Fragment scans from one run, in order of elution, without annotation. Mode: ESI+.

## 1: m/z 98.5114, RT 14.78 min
74.949/162
87.003/523
88.003/457
88.026/476
88.993/276
90.945/228
95.013/285
96.009/723
97.009/999

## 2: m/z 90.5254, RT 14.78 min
77.998/72
78.102/36
79.018/71
82.995/20
87.003/999
87.052/34
88.003/111
88.023/128

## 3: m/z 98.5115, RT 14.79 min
74.940/148
84.000/251
86.921/135
86.970/354
87.002/844
87.079/251
88.004/168
89.004/245
96.008/999
97.010/586

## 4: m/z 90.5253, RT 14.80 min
77.997/149
79.016/33
87.003/999
88.003/166
88.022/180

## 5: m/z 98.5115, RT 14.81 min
76.998/48
78.002/71
83.891/65
87.003/445
88.004/51
89.962/30
90.947/57
95.015/72
95.030/33
96.008/999
97.010/197

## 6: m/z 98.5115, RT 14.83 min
77.998/93
86.009/93
87.003/999
90.007/27
95.009/97
96.009/577
97.010/110

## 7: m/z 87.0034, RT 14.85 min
77.997/174
82.979/221
84.013/999
85.006/139
87.005/436

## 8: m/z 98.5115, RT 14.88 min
77.997/252
82.996/61
86.007/51
87.004/999
88.952/39
89.014/23
90.007/43
90.948/86
95.009/57
96.009/615

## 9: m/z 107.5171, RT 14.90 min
75.010/75
78.991/58
84.013/354
86.006/417
86.041/61
87.001/73
93.021/999
94.010/58
95.011/473
96.010/68
98.014/99
99.012/63
102.028/80
102.060/126
104.037/73
105.030/143

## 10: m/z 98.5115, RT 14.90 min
76.999/24
77.998/122
86.006/52
87.004/999
90.951/28
95.011/67
96.009/648
96.032/23
97.007/42

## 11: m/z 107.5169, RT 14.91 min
75.005/161
76.999/150
82.981/216
84.016/144
86.006/794
87.003/150
93.019/999
95.011/611
95.091/78
97.007/139
99.014/94
102.025/172

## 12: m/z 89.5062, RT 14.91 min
77.998/122
82.996/44
86.006/108
87.003/999

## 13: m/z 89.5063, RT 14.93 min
77.998/103
86.006/34
87.003/999

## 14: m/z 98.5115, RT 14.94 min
74.944/26
77.996/93
78.997/42
86.004/138
86.960/34
87.003/999
88.005/59
90.946/107
95.011/148
96.008/925
97.009/115

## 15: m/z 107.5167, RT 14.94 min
77.003/92
84.015/92
85.976/77
86.006/445
88.951/66
93.020/999
94.019/69
95.011/337
97.953/84
98.954/56
100.991/51
104.035/77
105.030/146

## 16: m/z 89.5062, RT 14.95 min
77.997/161
82.997/25
86.005/68
87.003/999

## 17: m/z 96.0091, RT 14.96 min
77.999/119
86.004/79
87.003/999
87.121/25
90.921/24
90.946/124
94.013/21
96.009/384

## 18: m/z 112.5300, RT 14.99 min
77.998/78
79.001/146
87.005/667
88.004/408
89.000/344
90.015/99
90.948/871
93.019/268
96.009/354
97.009/999
98.008/433
98.991/99
99.014/816
100.013/113
100.943/573
106.015/356
107.015/107
109.017/171

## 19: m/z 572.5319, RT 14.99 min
188.000/46
295.928/52
317.890/43
347.837/46
498.510/57
502.093/40
513.057/52
526.505/999
527.005/268
527.070/46
527.998/40
532.278/40
535.994/70
539.502/146
539.997/58
540.499/53
543.419/41
543.502/88

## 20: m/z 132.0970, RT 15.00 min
86.097/999
87.099/244
89.962/92
90.947/363
92.002/81
93.020/87
97.010/84
99.018/114
100.942/84
106.065/87
106.989/125
109.939/84
110.014/89
112.027/249
112.991/87
113.963/430
114.090/160
117.042/89

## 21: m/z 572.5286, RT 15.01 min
82.966/80
82.985/82
166.992/78
178.043/68
225.000/70
292.134/74
295.920/68
364.379/68
526.150/68
526.505/999
527.000/76
530.224/74
535.512/120
539.500/150
540.003/80
543.498/249
544.499/112
565.963/78

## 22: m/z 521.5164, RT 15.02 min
134.988/117
170.918/113
238.015/121
240.894/161
247.938/149
277.016/117
298.045/137
319.350/218
337.142/125
355.380/137
425.978/113
447.977/133
451.492/205
457.825/141
489.999/117
498.498/769
507.497/999
519.502/129

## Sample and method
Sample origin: Mus musculus
Acquired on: maXis
Preparation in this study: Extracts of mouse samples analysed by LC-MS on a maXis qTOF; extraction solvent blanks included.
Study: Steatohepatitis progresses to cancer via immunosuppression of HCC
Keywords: HCC, NAFLD, NASH
Repository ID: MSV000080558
